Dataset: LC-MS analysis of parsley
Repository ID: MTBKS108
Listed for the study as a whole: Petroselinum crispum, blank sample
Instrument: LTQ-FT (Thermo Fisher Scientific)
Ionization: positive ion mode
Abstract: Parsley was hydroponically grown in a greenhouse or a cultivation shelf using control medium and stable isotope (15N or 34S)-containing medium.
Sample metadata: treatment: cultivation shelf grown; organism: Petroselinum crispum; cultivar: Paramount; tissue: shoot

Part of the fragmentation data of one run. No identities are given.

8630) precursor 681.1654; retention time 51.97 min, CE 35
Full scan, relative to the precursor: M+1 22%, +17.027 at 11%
286.137:8 301.074:100 463.266:7 505.084:4 549.132:45 595.227:6

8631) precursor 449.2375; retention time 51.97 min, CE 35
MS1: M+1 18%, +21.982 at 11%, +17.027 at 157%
217.049:52 258.057:11 270.880:13 276.184:9 277.023:17 283.041:11 287.166:43 300.719:13 305.180:9 317.102:11 319.017:100 347.042:9 382.463:10 383.289:10 413.055:22 418.865:10 430.298:31 431.226:63

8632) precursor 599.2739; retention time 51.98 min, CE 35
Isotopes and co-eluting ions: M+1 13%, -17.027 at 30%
230.907:17 248.977:17 260.823:4 270.273:6 303.098:7 320.794:5 370.778:3 388.956:23 406.880:62 416.272:3 424.755:100 425.913:4 434.322:13 519.247:3 555.324:3 580.458:5 581.421:7

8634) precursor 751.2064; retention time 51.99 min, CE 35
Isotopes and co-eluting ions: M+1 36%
271.175:95 433.107:4 503.262:11 519.133:100

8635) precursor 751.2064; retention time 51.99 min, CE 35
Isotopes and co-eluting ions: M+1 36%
271.143:100 272.074:43 313.044:4 368.058:3 433.064:6 434.141:4 503.206:11 504.283:10 519.144:97 520.183:87 559.385:5 733.395:3 734.367:4

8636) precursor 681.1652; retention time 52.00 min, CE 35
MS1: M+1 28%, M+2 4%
286.113:10 301.081:100 463.144:5 505.139:4 549.218:50 595.048:6

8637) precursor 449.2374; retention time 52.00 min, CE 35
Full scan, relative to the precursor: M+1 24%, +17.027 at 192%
173.083:10 217.021:38 259.062:12 277.138:14 283.186:14 287.235:83 301.072:13 316.993:12 318.964:84 323.292:8 347.242:19 382.855:16 401.399:9 413.354:20 419.096:16 430.201:27 431.230:100 432.164:8

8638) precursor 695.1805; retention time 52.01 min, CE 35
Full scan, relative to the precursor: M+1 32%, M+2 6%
299.183:7 300.073:6 301.152:4 315.163:97 316.129:100 317.226:37 478.097:6 520.312:4 521.331:4 563.380:19 564.235:54 565.221:31 610.103:10 611.222:6 652.229:3

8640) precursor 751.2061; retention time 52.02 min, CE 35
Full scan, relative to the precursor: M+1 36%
271.070:80 272.142:19 432.981:3 503.165:15 504.275:4 519.156:100 520.156:41 733.370:3

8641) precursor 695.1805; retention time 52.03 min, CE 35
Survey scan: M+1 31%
299.110:8 300.126:8 315.167:91 316.149:100 317.178:16 477.211:3 478.159:6 520.195:5 563.346:21 564.205:61 565.155:15 610.209:14 611.144:4 652.147:3

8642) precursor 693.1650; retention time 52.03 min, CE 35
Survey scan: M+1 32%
270.236:10 271.081:100 272.258:10 313.329:11 321.078:5 349.103:6 445.448:11 519.231:41 568.755:6 594.356:5 607.249:18 615.591:6 625.485:8 649.394:15 656.280:10 660.615:12 674.448:36 675.483:19

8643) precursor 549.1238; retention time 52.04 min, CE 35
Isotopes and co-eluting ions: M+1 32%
301.105:100 463.186:9

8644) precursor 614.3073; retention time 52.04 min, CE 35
283.238:14 391.483:11 434.280:12 437.279:15 468.373:12 479.372:10 480.265:26 533.029:16 538.184:18 553.401:10 569.300:28 570.569:11 573.662:10 577.492:26 578.385:10 593.164:17 595.411:95 596.304:100

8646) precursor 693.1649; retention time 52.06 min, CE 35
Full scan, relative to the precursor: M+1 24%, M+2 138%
271.069:100 286.223:3 302.923:3 313.160:3 405.892:3 433.044:4 445.019:9 468.315:4 501.212:4 515.434:4 519.151:31 607.095:9 647.495:4 648.316:4 649.114:3 661.746:3 674.401:14 675.328:5

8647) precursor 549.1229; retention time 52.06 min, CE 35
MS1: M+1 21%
301.115:100 463.205:8

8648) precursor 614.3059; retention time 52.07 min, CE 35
284.158:12 408.308:11 420.434:14 437.331:21 450.245:24 467.043:11 480.270:20 524.315:13 538.627:11 553.449:31 569.326:52 570.283:29 577.235:17 578.263:19 581.449:17 582.600:19 595.484:66 596.439:100

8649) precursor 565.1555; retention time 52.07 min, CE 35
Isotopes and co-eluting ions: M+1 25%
271.062:100 317.202:6 403.252:4 433.085:42

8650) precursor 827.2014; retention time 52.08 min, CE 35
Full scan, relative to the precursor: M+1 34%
271.057:61 291.202:4 433.172:7 519.170:100 579.220:5

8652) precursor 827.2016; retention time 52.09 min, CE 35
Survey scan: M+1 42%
271.068:66 433.134:9 475.270:4 519.143:100 579.344:5 651.145:4

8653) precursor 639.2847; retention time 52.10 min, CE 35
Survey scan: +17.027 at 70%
213.072:14 333.361:14 414.985:31 426.398:11 463.654:20 491.336:17 505.325:16 506.454:20 519.007:11 533.453:11 553.223:11 557.386:15 595.392:13 598.478:14 618.493:36 620.393:77 621.414:100 622.443:16

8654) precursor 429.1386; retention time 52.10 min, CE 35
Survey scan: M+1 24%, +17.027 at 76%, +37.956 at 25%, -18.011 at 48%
181.089:25 205.124:50 223.209:9 247.189:58 265.230:47 266.253:97 267.200:13 289.168:42 306.869:9 338.242:11 375.192:14 383.188:13 384.802:30 385.465:49 393.029:100 410.671:96 411.328:63 420.408:9

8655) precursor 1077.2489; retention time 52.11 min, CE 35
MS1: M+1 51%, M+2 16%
457.256:50 659.037:69 795.807:15 804.619:12 829.033:68 878.856:18 881.169:53 891.861:47 892.806:82 896.364:15 943.162:66 944.352:37 991.073:29 1032.196:100 1040.346:53 1048.458:59 1058.185:46 1059.537:37

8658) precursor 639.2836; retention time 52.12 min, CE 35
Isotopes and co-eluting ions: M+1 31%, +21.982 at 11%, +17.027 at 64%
300.900:17 302.191:20 303.043:11 391.295:9 421.223:8 490.413:9 505.323:14 554.636:8 565.330:10 566.701:11 576.382:9 595.365:10 603.201:22 613.584:8 614.296:11 616.256:8 620.383:57 621.440:100

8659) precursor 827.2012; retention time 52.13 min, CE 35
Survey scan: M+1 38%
271.086:54 272.056:4 291.224:5 433.111:7 519.170:100 520.126:11 579.152:6 651.226:3

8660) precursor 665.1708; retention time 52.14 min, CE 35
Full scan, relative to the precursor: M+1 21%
271.063:100 313.132:5 403.164:3 533.164:64 565.335:4 621.316:3 647.344:4

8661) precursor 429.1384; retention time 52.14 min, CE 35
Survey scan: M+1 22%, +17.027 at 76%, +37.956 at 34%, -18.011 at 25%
181.085:18 205.126:25 247.198:24 265.322:23 266.156:35 267.198:10 271.272:13 288.690:5 289.300:21 339.106:11 343.273:6 375.014:8 382.890:9 385.219:30 393.048:73 410.341:32 411.195:100 419.669:7

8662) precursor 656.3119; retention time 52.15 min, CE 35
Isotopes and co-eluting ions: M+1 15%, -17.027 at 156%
271.136:4 288.955:5 302.932:3 307.268:8 345.236:5 428.945:7 444.458:5 445.257:6 447.201:23 465.017:41 482.962:100 493.103:4 597.037:3 620.602:5 637.489:7 638.328:6

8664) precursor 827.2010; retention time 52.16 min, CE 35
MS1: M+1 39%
271.109:55 272.209:3 291.192:3 433.131:8 475.197:3 519.184:100 520.129:10 579.174:6 651.282:3

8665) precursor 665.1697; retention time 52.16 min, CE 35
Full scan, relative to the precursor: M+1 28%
271.090:100 403.239:4 533.244:70 565.052:4 647.334:3

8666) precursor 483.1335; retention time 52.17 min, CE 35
145.087:3 163.019:9 289.169:4 303.047:16 307.027:14 321.094:4 338.883:6 345.295:3 363.149:9 396.211:5 397.144:3 411.007:4 429.197:10 438.317:11 439.369:16 447.086:38 464.420:32 465.110:100

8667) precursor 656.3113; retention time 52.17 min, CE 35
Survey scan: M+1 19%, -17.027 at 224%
271.151:3 288.927:5 307.026:12 320.833:4 338.363:4 345.347:3 363.107:4 428.970:7 447.085:25 465.120:30 482.479:19 483.115:100 500.347:4 620.761:4 637.457:8 638.298:10 639.227:4

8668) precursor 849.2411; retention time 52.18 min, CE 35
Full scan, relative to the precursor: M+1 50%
271.131:50 433.261:8 519.207:100 565.267:11 583.121:8 601.399:4 763.084:5 787.299:28 804.549:3 805.391:6 813.476:4 831.291:68 833.892:4

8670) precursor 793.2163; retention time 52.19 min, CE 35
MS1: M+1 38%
271.164:93 433.071:12 519.131:100 545.290:5 775.322:4

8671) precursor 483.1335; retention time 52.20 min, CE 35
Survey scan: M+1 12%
145.030:4 162.992:11 271.053:4 303.134:13 307.040:13 320.717:8 338.929:9 363.217:9 397.262:6 423.150:5 429.109:10 437.276:5 438.205:9 439.314:14 446.501:9 447.229:40 464.474:35 465.199:100

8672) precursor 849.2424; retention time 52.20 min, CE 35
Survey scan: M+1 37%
271.129:40 433.275:4 519.241:100 565.259:8 583.258:6 601.203:7 763.285:4 787.329:32 805.235:4 813.244:10 830.281:9 831.361:70

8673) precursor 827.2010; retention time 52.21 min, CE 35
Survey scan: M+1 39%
271.064:60 272.054:37 273.165:3 291.043:4 433.111:5 434.144:6 519.177:66 520.165:100 521.171:13 579.296:5 580.206:7 652.197:5 704.158:3 742.007:4 810.212:3

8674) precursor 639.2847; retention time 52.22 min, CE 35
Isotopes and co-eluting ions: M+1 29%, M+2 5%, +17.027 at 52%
302.227:40 303.210:47 450.381:24 458.182:45 475.876:25 514.395:31 524.590:26 558.913:30 568.316:21 578.814:44 595.668:97 596.711:90 603.606:24 604.498:28 612.591:33 614.844:35 621.314:63 622.438:100

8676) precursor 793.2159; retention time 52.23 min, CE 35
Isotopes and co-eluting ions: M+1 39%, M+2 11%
271.189:87 433.209:10 475.312:4 519.148:100 545.240:6 775.424:4

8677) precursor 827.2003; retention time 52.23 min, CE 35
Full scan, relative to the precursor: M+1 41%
271.076:58 272.087:40 273.109:3 291.140:4 292.161:5 433.067:7 434.139:5 476.234:3 519.158:67 520.170:100 521.262:14 580.180:6 651.227:3 652.286:5 742.087:5

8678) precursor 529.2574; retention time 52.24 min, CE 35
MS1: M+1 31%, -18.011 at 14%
251.084:5 261.244:23 382.156:5 471.367:41 510.766:9 511.382:100

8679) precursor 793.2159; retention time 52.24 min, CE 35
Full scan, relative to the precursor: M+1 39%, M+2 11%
271.101:84 272.190:26 433.244:11 434.101:4 519.189:100 520.220:49 545.237:7 775.464:4 776.390:5

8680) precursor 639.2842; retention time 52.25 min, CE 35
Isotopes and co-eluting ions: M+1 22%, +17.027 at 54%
302.287:28 364.943:14 391.941:15 408.927:18 463.449:13 476.189:23 507.328:14 539.612:21 556.065:14 559.005:15 578.509:15 580.460:16 586.607:14 595.390:16 609.401:17 620.278:21 621.347:100 622.424:83

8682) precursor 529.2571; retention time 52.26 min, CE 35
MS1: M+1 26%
261.228:20 382.214:4 400.121:4 466.244:5 471.267:43 511.241:100

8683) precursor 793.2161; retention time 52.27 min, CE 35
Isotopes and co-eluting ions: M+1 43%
271.084:82 272.143:18 433.138:8 434.211:4 475.278:4 519.127:100 520.236:38 545.178:7 546.355:3 775.265:4 776.287:3

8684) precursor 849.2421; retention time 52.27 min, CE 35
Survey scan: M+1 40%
271.070:40 272.117:4 433.215:5 519.113:100 520.135:18 565.327:8 566.275:3 583.265:7 601.152:3 787.306:23 788.365:7 831.227:52 832.217:23

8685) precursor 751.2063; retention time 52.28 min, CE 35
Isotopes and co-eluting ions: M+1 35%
234.046:4 271.111:80 272.066:71 273.163:20 301.229:4 302.211:3 314.266:4 433.173:3 434.112:9 435.133:7 503.347:4 504.275:9 505.352:5 519.156:50 520.232:100 521.186:73 666.035:8

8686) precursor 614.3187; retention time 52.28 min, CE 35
286.318:4 432.265:5 434.836:8 449.212:11 450.298:24 467.372:100 490.334:4 497.569:4 526.215:4 542.338:4 569.280:11 570.385:10 578.409:10 590.057:4 595.284:22 596.382:61 597.439:4 598.456:5

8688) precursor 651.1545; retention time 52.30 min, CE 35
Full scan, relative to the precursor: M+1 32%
271.089:100 433.064:5 475.151:5 519.150:61 565.266:4

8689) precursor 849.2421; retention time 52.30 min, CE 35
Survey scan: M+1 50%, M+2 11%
271.050:40 433.105:5 519.164:100 520.190:8 565.314:8 583.176:7 601.245:3 787.224:21 788.164:4 813.129:6 831.208:52 832.300:9

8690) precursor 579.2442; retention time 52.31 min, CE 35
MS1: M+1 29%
252.168:11 310.158:8 357.117:79 441.135:58 459.183:30 477.159:13 495.289:4 515.341:3 543.119:11 561.219:100

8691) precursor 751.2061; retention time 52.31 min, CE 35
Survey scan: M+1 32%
233.089:5 271.083:80 272.103:52 273.173:13 301.233:4 302.212:4 433.294:6 434.192:7 504.179:5 519.152:46 520.158:100 521.125:39 666.243:5 734.265:6

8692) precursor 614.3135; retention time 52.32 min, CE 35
283.259:4 286.257:5 364.163:14 367.248:5 422.252:4 432.111:5 450.183:34 467.267:100 468.321:4 485.389:4 539.377:4 553.352:6 569.238:8 570.089:6 577.523:11 578.315:9 595.261:22 596.276:50

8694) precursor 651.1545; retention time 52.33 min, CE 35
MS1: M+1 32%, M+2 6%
271.100:100 433.226:5 519.150:63 565.219:5

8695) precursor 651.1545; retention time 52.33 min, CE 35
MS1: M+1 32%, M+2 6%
271.071:100 272.084:14 433.102:4 475.164:4 519.199:63 520.278:13 565.118:6

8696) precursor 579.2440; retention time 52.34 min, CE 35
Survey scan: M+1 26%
252.216:11 310.080:6 357.110:78 441.154:58 459.304:34 477.190:14 495.173:5 515.356:3 543.212:14 561.224:100

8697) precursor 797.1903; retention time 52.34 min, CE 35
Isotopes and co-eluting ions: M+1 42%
261.048:4 271.161:54 433.083:4 519.255:100 521.218:3 522.327:5 549.320:4 631.237:3 651.349:6 663.467:6 764.327:4 778.487:4

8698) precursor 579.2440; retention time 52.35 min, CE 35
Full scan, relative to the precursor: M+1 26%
252.140:11 310.186:7 357.166:78 358.234:23 441.139:67 442.119:19 459.189:36 460.281:12 477.195:16 478.252:5 495.156:4 515.194:3 543.221:12 544.244:5 561.202:100 562.251:48

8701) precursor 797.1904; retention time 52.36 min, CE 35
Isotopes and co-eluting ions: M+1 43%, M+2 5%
261.186:4 271.138:50 433.162:7 519.196:100 522.277:3 549.146:8 651.236:4 663.350:4 778.646:4

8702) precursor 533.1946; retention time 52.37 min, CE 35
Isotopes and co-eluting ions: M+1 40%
261.212:25 270.988:25 326.247:8 395.380:13 403.178:100 428.430:6 444.419:7 446.250:6 463.218:9 487.371:41 488.579:9 489.700:9 503.262:6 511.009:6 514.287:32 515.333:79 519.155:8 523.577:7

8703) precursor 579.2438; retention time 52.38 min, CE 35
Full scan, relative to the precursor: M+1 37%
252.134:13 310.171:7 357.145:69 358.158:23 441.142:63 442.100:20 459.213:34 460.263:13 477.165:11 478.290:4 495.197:4 543.213:10 544.291:6 561.183:100 562.223:46

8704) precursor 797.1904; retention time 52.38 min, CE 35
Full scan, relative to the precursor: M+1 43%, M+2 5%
261.075:6 271.106:59 272.084:22 433.210:7 519.180:100 520.241:65 549.182:6 550.238:6 652.299:4 663.365:8 779.461:3 780.324:3

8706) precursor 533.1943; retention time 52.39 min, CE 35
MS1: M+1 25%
261.184:35 271.076:36 326.238:5 370.303:4 371.256:14 382.776:4 403.101:100 459.286:5 461.424:5 487.255:21 488.453:5 489.326:9 492.470:4 497.295:6 501.498:6 514.504:32 515.268:62 519.339:6

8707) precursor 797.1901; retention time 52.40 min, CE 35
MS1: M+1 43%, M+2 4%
261.093:5 262.075:3 271.090:81 272.160:30 403.192:4 433.112:7 434.137:6 519.168:100 520.143:81 549.184:6 550.266:8 652.215:4 663.379:7 711.767:4 779.478:5 780.459:4

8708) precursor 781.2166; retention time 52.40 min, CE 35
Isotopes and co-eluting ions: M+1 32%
286.221:8 301.115:74 463.178:7 505.294:5 533.270:7 549.131:100 695.215:4 763.422:3

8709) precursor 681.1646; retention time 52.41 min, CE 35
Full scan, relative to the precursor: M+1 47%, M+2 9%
258.138:3 286.172:11 301.118:100 302.137:38 463.162:4 464.258:4 505.264:5 549.160:41 550.139:32 595.084:8 663.319:4

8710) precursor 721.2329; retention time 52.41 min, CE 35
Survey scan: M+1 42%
271.116:100 303.051:3 365.279:4 418.198:4 433.095:43 472.917:5 519.221:3 520.259:3 545.499:4 549.674:3 557.209:3 559.415:10 588.089:3 659.040:4 692.907:5 702.403:4 703.414:12

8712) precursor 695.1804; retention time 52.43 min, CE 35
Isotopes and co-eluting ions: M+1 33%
299.137:7 315.124:100 447.187:5 477.230:3 563.196:50 609.216:4 662.307:7 676.346:4

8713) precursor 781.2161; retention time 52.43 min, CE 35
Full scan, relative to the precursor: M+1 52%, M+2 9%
258.241:5 286.174:9 301.113:74 463.149:7 505.201:4 533.278:6 549.229:100 695.282:3 763.455:3

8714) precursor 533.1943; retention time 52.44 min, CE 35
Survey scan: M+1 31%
262.169:23 271.105:48 291.083:13 327.372:23 387.315:16 403.299:70 404.253:83 405.315:15 461.548:13 463.434:14 467.914:15 469.265:16 497.356:20 506.259:16 511.952:16 515.599:55 516.201:100 524.669:17

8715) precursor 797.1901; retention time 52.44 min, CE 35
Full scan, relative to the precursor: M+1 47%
261.122:5 271.070:53 272.103:32 273.144:8 433.096:3 434.116:5 519.156:58 520.183:100 521.191:28 550.259:8 652.176:5 712.222:3 780.294:3

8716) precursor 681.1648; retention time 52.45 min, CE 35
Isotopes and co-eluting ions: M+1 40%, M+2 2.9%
286.090:11 301.107:100 302.166:28 463.184:4 505.239:4 549.138:44 550.219:22 595.165:6 637.600:3 663.243:6

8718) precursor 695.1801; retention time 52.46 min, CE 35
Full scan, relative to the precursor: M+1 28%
299.139:8 315.166:100 447.152:4 563.233:58 662.368:12 677.426:3

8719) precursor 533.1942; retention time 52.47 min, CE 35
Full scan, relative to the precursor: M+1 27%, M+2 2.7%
261.144:23 262.237:11 271.136:26 272.195:18 324.887:13 396.149:16 397.219:17 403.130:48 404.225:100 405.180:22 413.220:12 475.035:27 483.257:14 490.281:29 498.183:22 515.516:72 516.390:81 525.431:25

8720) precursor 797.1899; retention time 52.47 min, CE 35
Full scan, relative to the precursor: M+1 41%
261.082:6 271.048:53 272.052:37 273.236:7 432.935:4 434.120:5 519.152:60 520.142:100 521.239:41 550.263:10 652.136:5 780.238:4
